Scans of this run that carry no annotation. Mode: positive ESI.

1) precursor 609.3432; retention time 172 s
| m/z | rel. int. |
|---|---|
| 133.086 | 5 |
| 609.338 | 100 |

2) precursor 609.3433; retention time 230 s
| m/z | rel. int. |
|---|---|
| 73.031 | 3 |
| 89.061 | 3 |
| 102.067 | 8 |
| 124.080 | 5 |
| 133.086 | 9 |
| 177.113 | 3 |
| 607.320 | 7 |
| 609.340 | 100 |

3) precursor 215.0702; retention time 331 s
| m/z | rel. int. |
|---|---|
| 103.006 | 20 |
| 131.928 | 17 |
| 184.113 | 100 |
| 212.108 | 89 |

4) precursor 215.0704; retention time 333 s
| m/z | rel. int. |
|---|---|
| 103.006 | 9 |
| 121.018 | 7 |
| 149.941 | 5 |
| 156.085 | 5 |
| 184.113 | 82 |
| 185.117 | 12 |
| 196.112 | 11 |
| 212.106 | 100 |
| 213.112 | 18 |

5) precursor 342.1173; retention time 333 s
| m/z | rel. int. |
|---|---|
| 184.114 | 5 |
| 212.108 | 11 |
| 213.111 | 3 |
| 241.114 | 2 |
| 258.085 | 4 |
| 268.096 | 100 |
| 269.101 | 15 |
| 270.102 | 3 |
| 276.089 | 9 |
| 286.110 | 9 |
| 287.109 | 2 |
| 294.102 | 13 |
| 298.077 | 5 |
| 305.078 | 2 |
| 314.087 | 11 |
| 316.087 | 12 |
| 328.102 | 19 |
| 329.103 | 3 |
| 333.113 | 4 |
| 334.095 | 13 |
| 335.098 | 3 |
| 342.119 | 11 |

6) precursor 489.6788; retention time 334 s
| m/z | rel. int. |
|---|---|
| 258.082 | 2 |
| 268.098 | 29 |
| 269.099 | 5 |
| 276.091 | 3 |
| 286.113 | 2 |
| 294.103 | 3 |
| 305.082 | 5 |
| 314.086 | 26 |
| 315.090 | 2 |
| 316.087 | 3 |
| 319.098 | 12 |
| 328.102 | 49 |
| 329.106 | 4 |
| 333.115 | 32 |
| 334.105 | 5 |
| 342.118 | 100 |
| 343.121 | 13 |
| 344.116 | 3 |
| 378.086 | 4 |
| 388.108 | 8 |
| 489.677 | 9 |

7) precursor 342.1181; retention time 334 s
| m/z | rel. int. |
|---|---|
| 212.107 | 15 |
| 258.091 | 4 |
| 268.097 | 100 |
| 269.101 | 14 |
| 270.106 | 5 |
| 276.089 | 11 |
| 286.104 | 8 |
| 287.114 | 4 |
| 294.100 | 15 |
| 295.108 | 4 |
| 314.087 | 16 |
| 316.084 | 8 |
| 328.101 | 19 |
| 334.097 | 16 |
| 335.100 | 4 |
| 342.117 | 13 |

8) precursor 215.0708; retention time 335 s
| m/z | rel. int. |
|---|---|
| 121.017 | 12 |
| 156.081 | 9 |
| 184.111 | 100 |
| 185.116 | 16 |
| 212.107 | 91 |
| 213.114 | 11 |

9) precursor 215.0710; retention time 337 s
| m/z | rel. int. |
|---|---|
| 149.940 | 21 |
| 184.112 | 100 |
| 203.559 | 15 |
| 212.107 | 84 |

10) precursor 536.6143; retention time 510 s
| m/z | rel. int. |
|---|---|
| 284.294 | 7 |
| 534.604 | 5 |
| 536.614 | 100 |

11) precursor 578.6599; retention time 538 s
| m/z | rel. int. |
|---|---|
| 578.661 | 100 |

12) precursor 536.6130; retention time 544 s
| m/z | rel. int. |
|---|---|
| 282.278 | 3 |
| 283.269 | 2 |
| 284.299 | 2 |
| 311.292 | 4 |
| 534.574 | 2 |
| 536.613 | 100 |

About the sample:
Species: Homo sapiens
Acquired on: impact
Sample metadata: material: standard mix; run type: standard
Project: SEED Grants - IBD Fecal
MassIVE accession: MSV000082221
